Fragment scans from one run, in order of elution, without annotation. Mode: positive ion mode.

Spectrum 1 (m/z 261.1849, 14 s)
<mz_array>94.9124 99.0447 116.0541 149.0254 163.1134 205.1253 261.1845</mz_array>
<intensity_array>13 16 21 139 18 66 1000</intensity_array>

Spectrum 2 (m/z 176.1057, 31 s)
<mz_array>88.9689 90.9491 118.0865 119.0494 125.0026 125.9612 128.9508 131.9760 135.9453 146.9612 153.9559 153.9997 158.9634 172.9526</mz_array>
<intensity_array>128 120 1000 469 302 118 717 125 343 809 321 99 97 289</intensity_array>

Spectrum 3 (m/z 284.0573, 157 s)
<mz_array>89.0612 187.0068 225.0246 243.0326 261.0420 262.0487 279.0562</mz_array>
<intensity_array>89 42 122 47 1000 106 33</intensity_array>

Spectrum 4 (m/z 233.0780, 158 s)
<mz_array>88.0225 99.9875 113.9651 117.9991 136.0099 170.9603 188.9257 188.9709 193.1324 193.9328 206.9813 211.9437 211.9873 233.0774</mz_array>
<intensity_array>199 474 71 358 118 71 79 89 67 207 92 122 78 1000</intensity_array>

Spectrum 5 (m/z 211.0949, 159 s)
<mz_array>76.9721 88.0769 91.0548 95.0867 105.0337 109.1025 120.0818 147.1178 149.0598 150.0658 151.0406 181.1030 192.1041 211.0965</mz_array>
<intensity_array>48 67 1000 47 296 65 141 47 462 68 79 101 87 168</intensity_array>

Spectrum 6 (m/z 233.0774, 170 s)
<mz_array>88.0227 99.9885 113.9646 117.9992 127.8897 131.9751 166.9501 193.1341 193.9324 206.9826 211.9440 211.9857 229.9971 233.0771</mz_array>
<intensity_array>96 283 67 245 40 47 47 76 178 193 227 49 58 1000</intensity_array>

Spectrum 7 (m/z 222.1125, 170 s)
<mz_array>113.9639 119.0495 131.9759 141.9587 155.9747 156.9827 159.9714 165.0570 174.9954 175.0303 177.9566 178.1227 200.9723 222.1161</mz_array>
<intensity_array>706 274 318 643 857 372 812 136 151 134 606 261 1000 625</intensity_array>

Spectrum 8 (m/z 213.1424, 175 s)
<mz_array>84.9611 88.0770 129.0493 131.0287 131.9313 133.1024 145.0428 149.9421 176.9404 194.9519 195.1346 196.1367 197.1125 213.1417</mz_array>
<intensity_array>122 159 123 30 43 35 227 167 133 31 136 30 56 1000</intensity_array>

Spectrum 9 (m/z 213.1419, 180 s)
<mz_array>81.0712 83.0229 84.9610 88.0722 88.0772 129.0495 131.0278 145.0427 149.9422 176.9407 179.1015 195.1352 197.1138 213.1420</mz_array>
<intensity_array>35 51 119 39 154 142 38 311 161 59 41 159 45 1000</intensity_array>

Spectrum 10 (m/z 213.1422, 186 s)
<mz_array>81.0710 84.9608 88.0771 114.0567 121.1024 129.0479 131.0284 131.9315 145.0428 149.9411 176.9399 195.1343 197.1130 213.1449</mz_array>
<intensity_array>43 52 151 28 31 177 38 31 316 76 37 198 42 1000</intensity_array>

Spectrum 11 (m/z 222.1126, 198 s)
<mz_array>113.9640 119.0495 131.9743 141.9586 155.9747 156.9826 159.9691 163.0409 165.0545 174.9935 177.9563 178.1251 200.9722 222.1160</mz_array>
<intensity_array>952 302 369 794 857 382 1000 134 184 183 662 256 891 628</intensity_array>

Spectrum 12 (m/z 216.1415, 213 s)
<mz_array>80.9489 92.0540 95.0865 107.0867 135.1179 155.0717 157.0261 173.0845 176.1488 194.9431 212.9557 216.1414</mz_array>
<intensity_array>42 105 32 52 35 35 275 29 146 305 51 1000</intensity_array>

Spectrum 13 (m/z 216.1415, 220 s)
<mz_array>80.9491 81.0709 92.0540 97.0656 107.0870 109.1022 135.1182 153.1297 157.0262 176.1482 194.9432 216.1412</mz_array>
<intensity_array>29 27 140 31 27 25 85 96 178 78 211 1000</intensity_array>

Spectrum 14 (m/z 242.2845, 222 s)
<mz_array>81.0714 83.0868 93.0713 95.0868 121.1029 142.1612 163.1504 180.1754 181.1600 186.2240 198.1874 226.1840 242.2883</mz_array>
<intensity_array>85 31 35 43 28 98 108 160 68 34 38 837 1000</intensity_array>

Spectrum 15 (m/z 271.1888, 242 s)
<mz_array>84.9611 124.0877 174.9025 175.1499 192.9134 195.1411 210.9245 220.9081 228.1976 238.9173 248.9045 255.1626 266.9159 271.1881</mz_array>
<intensity_array>158 51 39 37 186 142 186 48 51 59 170 63 168 1000</intensity_array>

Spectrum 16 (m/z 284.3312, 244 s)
<mz_array>80.9490 89.0607 126.1088 240.2338 261.0445 262.0490 284.3308</mz_array>
<intensity_array>24 18 18 39 25 20 1000</intensity_array>

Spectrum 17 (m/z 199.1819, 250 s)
<mz_array>88.9690 100.0772 107.9520 114.9730 125.0028 125.9611 128.9525 135.9453 146.9612 153.9558 158.9614 176.0160 176.9744 199.1808</mz_array>
<intensity_array>180 190 81 87 172 114 1000 332 794 319 389 81 214 248</intensity_array>

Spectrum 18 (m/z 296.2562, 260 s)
<mz_array>78.9577 81.0711 82.9460 91.0348 162.1064 203.0225 204.9350 214.1359 214.2694 232.9279 250.9378 254.1454 296.2560</mz_array>
<intensity_array>16 14 13 14 17 15 15 15 15 125 131 13 1000</intensity_array>

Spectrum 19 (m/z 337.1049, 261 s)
<mz_array>149.0725 228.0783 248.8683 296.1539 296.2619 318.0893 337.1042</mz_array>
<intensity_array>51 37 37 69 38 33 1000</intensity_array>

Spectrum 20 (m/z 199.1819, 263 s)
<mz_array>88.9688 100.0760 106.9934 114.9731 125.0026 125.9609 128.9509 135.9454 146.9613 153.9559 158.0045 158.9612 176.9743 199.1811</mz_array>
<intensity_array>201 264 81 97 203 153 1000 452 934 350 91 445 211 352</intensity_array>

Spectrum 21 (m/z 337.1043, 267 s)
<mz_array>77.0773 87.9394 95.0862 123.1181 149.0727 202.8802 210.0934 296.1527 296.2574 337.1043</mz_array>
<intensity_array>28 25 27 31 130 29 29 44 73 1000</intensity_array>

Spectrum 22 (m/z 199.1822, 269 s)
<mz_array>88.9699 90.9492 100.0760 125.0028 125.9626 128.9509 135.9453 146.9613 153.9579 158.0050 158.9635 176.9743 177.9590 199.1808</mz_array>
<intensity_array>140 77 236 183 124 1000 356 846 296 84 404 185 76 395</intensity_array>

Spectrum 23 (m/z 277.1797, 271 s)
<mz_array>80.9490 90.9777 149.0231 179.1102 207.9448 213.9229 231.9352 235.1689 236.1744 236.9418 277.1789</mz_array>
<intensity_array>96 79 1000 45 50 310 80 664 82 55 797</intensity_array>

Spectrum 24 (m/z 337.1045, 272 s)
<mz_array>149.0726 296.1546 337.1042</mz_array>
<intensity_array>102 32 1000</intensity_array>

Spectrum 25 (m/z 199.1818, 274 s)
<mz_array>88.9698 100.0760 107.9517 114.9728 125.0027 125.9611 128.9508 135.9454 146.9613 153.9559 158.0030 158.9635 176.9721 199.1811</mz_array>
<intensity_array>148 285 97 107 165 167 1000 344 905 327 135 449 221 402</intensity_array>

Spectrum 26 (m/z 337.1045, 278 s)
<mz_array>78.0679 147.1199 149.0724 176.8897 199.1097 296.1539 299.6826 337.1039</mz_array>
<intensity_array>31 30 68 32 30 44 42 1000</intensity_array>

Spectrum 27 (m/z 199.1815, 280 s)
<mz_array>88.9690 100.0761 107.9520 114.9731 125.0026 125.9628 128.9509 135.9453 146.9613 153.9558 155.9769 158.9613 176.9720 199.1809</mz_array>
<intensity_array>168 240 81 94 184 125 1000 387 856 305 88 418 220 365</intensity_array>

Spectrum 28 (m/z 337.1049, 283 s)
<mz_array>149.0731 296.1543 337.1039</mz_array>
<intensity_array>128 71 1000</intensity_array>

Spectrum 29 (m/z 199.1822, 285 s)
<mz_array>83.0869 88.9690 100.0761 107.9520 114.0566 114.9728 125.0027 128.9509 135.9453 146.9613 153.9558 158.9635 176.9744 199.1805</mz_array>
<intensity_array>92 158 278 110 95 111 208 938 355 1000 321 393 204 422</intensity_array>

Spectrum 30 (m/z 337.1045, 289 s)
<mz_array>149.0728 287.8954 296.1536 303.2350 337.1042</mz_array>
<intensity_array>167 34 56 50 1000</intensity_array>

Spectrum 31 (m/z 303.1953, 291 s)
<mz_array>90.9772 95.0865 107.0508 107.0869 109.1022 116.0719 122.0827 123.1183 256.2632 257.2289 259.2094 285.1892 287.2055 303.1986</mz_array>
<intensity_array>1000 86 119 85 99 103 113 236 382 108 332 331 272 600</intensity_array>

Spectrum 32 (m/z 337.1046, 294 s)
<mz_array>81.0711 98.0825 123.1178 135.1196 149.0730 149.0980 153.8938 168.0106 168.0245 272.0959 291.1997 296.1548 303.2336 337.1042</mz_array>
<intensity_array>26 25 33 24 116 25 24 24 29 26 48 39 44 1000</intensity_array>

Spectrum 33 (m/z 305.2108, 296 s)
<mz_array>81.0712 90.9781 91.0557 95.0868 107.0875 109.1025 121.1021 149.0608 149.1336 231.1408 245.1566 259.2101 287.2001 305.2102</mz_array>
<intensity_array>97 643 55 183 54 94 52 74 61 103 52 256 348 1000</intensity_array>

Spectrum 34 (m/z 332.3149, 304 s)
<mz_array>85.1024 91.0556 97.1024 105.0349 109.1028 122.0814 149.0597 150.0648 223.0653 240.2707 269.1913 287.2048 288.2068 315.1985</mz_array>
<intensity_array>87 251 63 87 81 1000 824 70 132 78 76 255 62 64</intensity_array>

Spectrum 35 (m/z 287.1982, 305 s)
<mz_array>81.0709 83.0504 90.9780 109.1025 124.0887 127.0772 165.1161 166.0999 201.1665 220.9373 259.2053 269.1945 271.2100 287.1999</mz_array>
<intensity_array>90 70 214 58 195 179 124 174 123 57 521 170 100 1000</intensity_array>

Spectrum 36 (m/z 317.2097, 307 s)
<mz_array>88.0767 95.0867 106.0875 109.1024 123.1179 165.0557 214.7629 221.1184 253.1973 271.1797 271.2053 273.1854 299.2053 301.1830</mz_array>
<intensity_array>271 231 247 236 205 184 159 212 325 195 1000 275 599 271</intensity_array>

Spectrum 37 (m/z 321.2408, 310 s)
<mz_array>81.0713 95.0866 98.9854 109.1026 119.0869 121.1024 123.0821 123.1178 175.1501 245.1924 275.2052 287.1998 300.1299 305.2112</mz_array>
<intensity_array>102 120 91 247 86 92 91 114 86 84 82 502 103 1000</intensity_array>

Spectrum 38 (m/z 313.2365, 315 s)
<mz_array>81.0711 83.0869 91.0555 97.1023 98.9857 105.0348 135.1186 149.0618 155.0489 211.1126 268.3044 269.1945 295.2313 313.2350</mz_array>
<intensity_array>19 33 34 19 190 31 18 228 37 35 108 36 32 1000</intensity_array>

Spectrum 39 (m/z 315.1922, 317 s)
<mz_array>81.0711 95.0868 105.0351 109.1027 121.1024 149.0598 187.1135 189.1291 231.1413 268.3035 269.1937 271.2094 299.2043 315.1911</mz_array>
<intensity_array>27 34 80 64 26 353 33 28 69 55 59 78 69 1000</intensity_array>

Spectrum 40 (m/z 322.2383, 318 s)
<mz_array>81.0711 95.0869 97.1028 98.9855 107.0867 109.1028 111.1178 135.1181 203.1808 227.1830 245.1940 263.2399 287.2052 305.2158</mz_array>
<intensity_array>703 794 625 508 318 750 315 470 343 270 505 432 520 1000</intensity_array>

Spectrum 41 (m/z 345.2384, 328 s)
<mz_array>81.0713 83.0869 90.9771 95.0866 97.1026 106.0513 109.1026 121.1021 196.9758 299.1953 300.2048 301.2200 305.1539 345.2379</mz_array>
<intensity_array>12 19 107 17 14 37 14 12 11 185 36 39 17 1000</intensity_array>

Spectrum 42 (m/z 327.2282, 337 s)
<mz_array>83.0868 95.0165 95.0870 97.1027 109.1026 123.1184 208.8857 226.8969 236.8817 254.8919 264.8773 282.2835 282.8834 327.2284</mz_array>
<intensity_array>40 78 50 44 44 38 49 87 53 53 189 47 112 1000</intensity_array>

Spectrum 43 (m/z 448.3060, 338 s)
<mz_array>145.0649 201.1273 202.1338 257.1895 273.1483 274.1563 283.1327 301.1430 302.1516 319.1538 320.1568 329.2172 375.2164 376.2199</mz_array>
<intensity_array>322 1000 156 163 204 55 75 228 57 531 121 98 623 180</intensity_array>

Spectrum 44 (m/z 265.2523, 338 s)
<mz_array>81.0705 83.0861 85.0289 95.0860 97.1016 98.9846 109.1015 111.1172 121.1014 123.1170 135.1169 149.1326 243.0678 247.2417</mz_array>
<intensity_array>820 812 559 1000 779 721 671 367 608 377 559 381 381 701</intensity_array>

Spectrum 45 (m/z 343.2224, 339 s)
<mz_array>81.0713 83.0870 95.0869 97.1027 105.0339 123.1188 163.0755 240.2358 257.2307 263.2419 299.2002 302.1495 303.2361 343.2224</mz_array>
<intensity_array>52 38 41 52 109 38 157 46 50 46 57 46 47 1000</intensity_array>

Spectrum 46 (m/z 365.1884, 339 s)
<mz_array>174.9900 189.0054 279.1042 281.1200 283.1352 299.1302 301.1458 302.1490 303.1461 319.1564 320.1591 321.1570 337.1676 342.1729</mz_array>
<intensity_array>82 98 121 236 89 304 1000 206 148 978 235 145 105 77</intensity_array>

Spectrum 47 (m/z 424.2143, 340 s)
<mz_array>243.0676 333.1509 335.1667 336.1684 337.1822 338.1852 339.1852 353.1773 355.1929 356.1958 378.2088</mz_array>
<intensity_array>35 76 355 91 1000 267 45 76 991 273 40</intensity_array>

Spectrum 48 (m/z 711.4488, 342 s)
<mz_array>87.0452 89.0603 101.0611 117.0927 133.0878 335.1659 336.1783 337.1821 338.1850 339.1875 353.1782 355.1928 356.1962 711.4459</mz_array>
<intensity_array>34 142 36 77 70 177 80 1000 244 36 45 889 260 67</intensity_array>

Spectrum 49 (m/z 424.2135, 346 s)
<mz_array>81.0707 85.0766 95.0866 135.1182 189.0070 335.1670 336.1743 337.1821 338.1851 353.1815 355.1928 356.1966 371.3008 407.3207</mz_array>
<intensity_array>52 220 66 45 38 303 80 958 184 42 1000 304 132 81</intensity_array>

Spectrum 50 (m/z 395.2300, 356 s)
<mz_array>145.0170 173.0133 174.9901 177.0081 189.0054 191.0036 303.2354 309.1538 330.1862 331.1783 349.1947 349.2411 350.2412 367.2012</mz_array>
<intensity_array>103 240 353 214 386 97 187 103 100 598 476 1000 106 112</intensity_array>

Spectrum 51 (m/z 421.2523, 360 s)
<mz_array>85.0771 89.0611 133.0873 174.9915 189.0083 335.1726 337.1814 339.2040 355.1922 357.2084 358.2119 359.2174 375.2253 376.2301</mz_array>
<intensity_array>133 141 77 71 142 286 284 163 299 1000 378 171 527 185</intensity_array>

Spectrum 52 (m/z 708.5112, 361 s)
<mz_array>327.0784 383.1407 384.1434 439.2032 440.2066 495.2657 496.2687 497.2719 551.3284 552.3325 607.3914 608.3938 663.4535 664.4576</mz_array>
<intensity_array>85 254 83 556 255 1000 515 67 523 262 595 275 476 307</intensity_array>

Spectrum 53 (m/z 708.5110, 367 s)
<mz_array>327.0776 383.1404 384.1440 439.2032 440.2067 495.2657 496.2691 497.2717 551.3284 552.3319 607.3909 608.3942 663.4534 664.4566</mz_array>
<intensity_array>88 257 87 570 191 1000 457 68 483 254 416 247 373 253</intensity_array>

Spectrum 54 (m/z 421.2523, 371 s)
<mz_array>174.9924 189.0055 335.1724 337.1887 339.1977 340.2058 353.1837 355.1927 357.2084 358.2119 359.2109 375.2184 376.2225 377.2204</mz_array>
<intensity_array>95 133 167 206 139 68 75 234 1000 275 139 494 130 117</intensity_array>

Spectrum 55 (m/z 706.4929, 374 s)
<mz_array>85.1023 89.0611 117.0921 383.1415 439.2037 440.2148 495.2652 496.2693 551.3281 552.3329 607.3922 608.4059 663.4564 664.4698</mz_array>
<intensity_array>53 125 59 228 473 139 1000 280 521 190 507 145 416 143</intensity_array>

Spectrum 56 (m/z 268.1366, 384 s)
<mz_array>81.0711 89.0611 95.0869 97.1022 98.9846 109.1028 110.0723 133.0875 147.0677 186.0797 188.0953 195.1232 223.1206 227.1081</mz_array>
<intensity_array>100 283 225 104 1000 220 112 224 157 185 157 573 259 311</intensity_array>

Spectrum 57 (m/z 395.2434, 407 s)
<mz_array>85.0772 110.0725 116.9861 158.9962 173.0126 174.9917 189.0079 303.2329 331.1854 349.1940 349.2417 350.1988 350.2413 395.2408</mz_array>
<intensity_array>57 68 44 44 70 136 61 76 176 147 302 47 124 1000</intensity_array>

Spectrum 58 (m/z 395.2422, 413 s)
<mz_array>85.0770 112.0876 116.9731 173.0132 174.9921 189.0083 229.1610 303.2333 331.1837 333.1772 349.1944 349.2415 350.2431 395.2408</mz_array>
<intensity_array>52 51 55 52 130 179 59 68 210 72 212 434 77 1000</intensity_array>

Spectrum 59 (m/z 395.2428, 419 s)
<mz_array>85.0771 112.0882 158.9967 174.9926 177.0071 189.0086 303.2320 313.1698 331.1844 333.1757 349.1941 349.2412 350.2426 395.2412</mz_array>
<intensity_array>46 60 50 132 53 117 76 44 165 46 164 354 48 1000</intensity_array>

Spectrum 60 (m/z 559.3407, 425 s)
<mz_array>95.0506 127.0218 128.9247 149.0981 183.0864 204.9576 222.9646 223.9679 224.9606 261.0213 279.0272 280.0299 281.0282 335.0896</mz_array>
<intensity_array>33 42 46 52 39 61 633 44 43 33 1000 144 59 150</intensity_array>

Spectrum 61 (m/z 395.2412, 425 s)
<mz_array>112.0881 116.9858 158.9962 173.0121 174.9927 187.0280 189.0083 203.0229 303.2314 331.1842 349.1939 349.2411 350.2423 395.2414</mz_array>
<intensity_array>71 45 51 54 139 40 148 46 100 175 196 363 72 1000</intensity_array>

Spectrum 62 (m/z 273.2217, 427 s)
<mz_array>109.0777 110.0729 111.0815 111.0928 112.0884 124.0885 150.1026 165.0084 167.0088 174.0088 176.0089 201.1663 232.1578 273.2211</mz_array>
<intensity_array>50 54 26 39 27 25 157 90 44 78 26 27 27 1000</intensity_array>

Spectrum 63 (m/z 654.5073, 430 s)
<mz_array>177.1288 233.1906 295.1729 349.2190 395.2280 433.2787 451.2878 563.4183 581.4330 619.4711 620.4731 637.4877 638.5030 638.6196</mz_array>
<intensity_array>89 385 73 90 78 91 58 225 92 1000 451 57 53 69</intensity_array>

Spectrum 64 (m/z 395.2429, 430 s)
<mz_array>112.0882 116.9732 116.9855 173.0125 174.9925 177.0074 189.0074 303.2343 331.1763 333.1746 349.1951 349.2410 350.2439 395.2407</mz_array>
<intensity_array>28 36 31 41 119 40 50 126 145 34 131 453 93 1000</intensity_array>

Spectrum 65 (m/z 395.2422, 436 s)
<mz_array>112.0886 158.9960 173.0127 174.9926 177.0067 189.0085 303.2345 313.1745 331.1766 349.1943 349.2408 350.2026 350.2454 395.2408</mz_array>
<intensity_array>37 43 85 92 39 116 94 36 150 111 458 35 100 1000</intensity_array>

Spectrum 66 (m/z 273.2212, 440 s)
<mz_array>110.0727 111.0810 146.9993 149.0835 150.1024 151.0991 165.0106 167.0086 174.0088 176.0071 203.1458 232.0724 257.1537 273.2209</mz_array>
<intensity_array>71 30 25 30 133 27 154 83 133 114 26 97 31 1000</intensity_array>

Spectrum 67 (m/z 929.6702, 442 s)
<mz_array>123.1471 466.1306 521.8538 589.6647 606.3482 929.6682</mz_array>
<intensity_array>28 32 27 25 27 1000</intensity_array>

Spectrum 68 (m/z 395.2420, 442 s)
<mz_array>85.0774 90.9780 158.9658 174.9917 177.0078 187.0291 189.0083 206.1196 303.2348 331.1833 349.1949 349.2343 350.2449 395.2400</mz_array>
<intensity_array>40 120 39 47 35 37 124 36 118 113 55 403 123 1000</intensity_array>

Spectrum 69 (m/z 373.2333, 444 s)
<mz_array>90.9773 95.0870 110.0721 114.1034 158.9662 272.7143 314.7468 327.2266 328.2361 329.7342</mz_array>
<intensity_array>614 44 52 46 42 37 38 1000 199 38</intensity_array>

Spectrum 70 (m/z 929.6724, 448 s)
<mz_array>378.6937 761.1472 929.6710</mz_array>
<intensity_array>20 26 1000</intensity_array>

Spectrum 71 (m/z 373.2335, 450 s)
<mz_array>90.9771 112.0883 327.1925 327.2263 328.2360 373.2387</mz_array>
<intensity_array>704 33 78 1000 250 232</intensity_array>

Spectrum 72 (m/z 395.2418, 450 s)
<mz_array>90.9772 110.0728 112.0881 151.8568 158.9661 174.9909 206.1201 252.0439 303.2322 331.1819 349.2341 350.2437 379.3197 395.2405</mz_array>
<intensity_array>309 58 51 33 154 39 55 40 67 52 344 118 69 1000</intensity_array>

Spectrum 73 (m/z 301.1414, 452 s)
<mz_array>80.9492 85.0771 90.9777 110.0729 112.0885 134.0730 136.0883 138.1039 149.0844 151.0992 163.0995 176.1205 261.1877 301.1459</mz_array>
<intensity_array>81 102 67 266 133 76 95 82 91 72 67 67 126 1000</intensity_array>

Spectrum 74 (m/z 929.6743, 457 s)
<mz_array>91.0588 210.0461 506.1177 578.1014 614.7773 657.7849 929.6722</mz_array>
<intensity_array>23 23 24 28 24 24 1000</intensity_array>

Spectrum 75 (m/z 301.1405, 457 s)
<mz_array>80.9490 107.0228 107.9681 110.0725 112.0880 124.0890 148.0878 151.0996 162.1054 163.0988 192.1257 201.1176 211.1283 261.1890</mz_array>
<intensity_array>295 301 310 868 517 349 337 292 300 303 291 304 467 1000</intensity_array>

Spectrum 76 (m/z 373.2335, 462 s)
<mz_array>90.9771 327.1926 327.2268 328.2306 329.2463 373.2390</mz_array>
<intensity_array>812 52 1000 272 34 303</intensity_array>

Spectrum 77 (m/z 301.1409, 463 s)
<mz_array>80.9492 90.9777 97.0773 107.9680 109.0769 110.0725 112.0883 122.0728 177.1163 211.1281 240.2348 261.1118 261.1873 283.1706</mz_array>
<intensity_array>1000 303 184 315 167 275 221 163 199 210 241 191 250 261</intensity_array>

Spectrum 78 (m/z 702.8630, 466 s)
<mz_array>90.9771 158.9640 226.9514 227.9547 294.9386 362.9260 430.9134</mz_array>
<intensity_array>393 480 1000 45 71 220 71</intensity_array>

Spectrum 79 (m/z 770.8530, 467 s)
<mz_array>80.9493 82.9464 90.9781 158.9642 216.9073 216.9265 226.9516 294.9427 296.8702 306.8984 362.8904 362.9323 422.2641 432.8488</mz_array>
<intensity_array>238 55 676 542 53 214 1000 51 152 54 48 212 46 58</intensity_array>

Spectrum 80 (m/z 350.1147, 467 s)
<mz_array>227.0351 228.0190 229.0145 268.0616 269.0653 270.0597 309.0879 310.0899 311.0864</mz_array>
<intensity_array>78 45 49 1000 139 384 403 63 163</intensity_array>

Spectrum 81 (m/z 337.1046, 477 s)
<mz_array>149.0711 213.1151 246.8907 272.8718 274.8693 290.8818 292.8797 296.1503 308.8126 314.8233 314.8600 315.8900 326.8213 337.1046</mz_array>
<intensity_array>430 84 139 272 242 276 231 416 242 147 148 186 125 1000</intensity_array>

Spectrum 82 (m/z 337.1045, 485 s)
<mz_array>236.0579 272.8759 274.8703 296.1556 298.8278 315.8908 337.1046</mz_array>
<intensity_array>40 38 43 46 53 184 1000</intensity_array>

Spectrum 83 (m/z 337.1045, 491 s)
<mz_array>90.9776 314.8581 315.8906 333.9182 337.1042</mz_array>
<intensity_array>51 49 168 39 1000</intensity_array>

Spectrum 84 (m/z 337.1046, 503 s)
<mz_array>78.5548 79.3112 120.5362 137.4006 138.0079 315.8896 337.1046</mz_array>
<intensity_array>50 50 48 47 47 120 1000</intensity_array>

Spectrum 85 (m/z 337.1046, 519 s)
<mz_array>91.9248 220.1704 259.0968 315.8895 337.1041</mz_array>
<intensity_array>64 49 57 107 1000</intensity_array>

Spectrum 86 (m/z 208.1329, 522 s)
<mz_array>84.9611 86.0609 107.0505 143.9989 149.0600 150.0651 174.9735 174.9875 177.0572 184.9693 185.9282 192.1046 203.9384 208.1364</mz_array>
<intensity_array>205 51 62 133 914 156 57 236 59 706 258 184 1000 847</intensity_array>

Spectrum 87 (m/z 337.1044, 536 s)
<mz_array>79.0434 184.0340 237.9573 314.8799 315.8877 337.1044</mz_array>
<intensity_array>58 59 65 71 101 1000</intensity_array>

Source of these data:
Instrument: Q Exactive
Run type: blank
Study: MS Group 4 Person 4.1 through 4.4
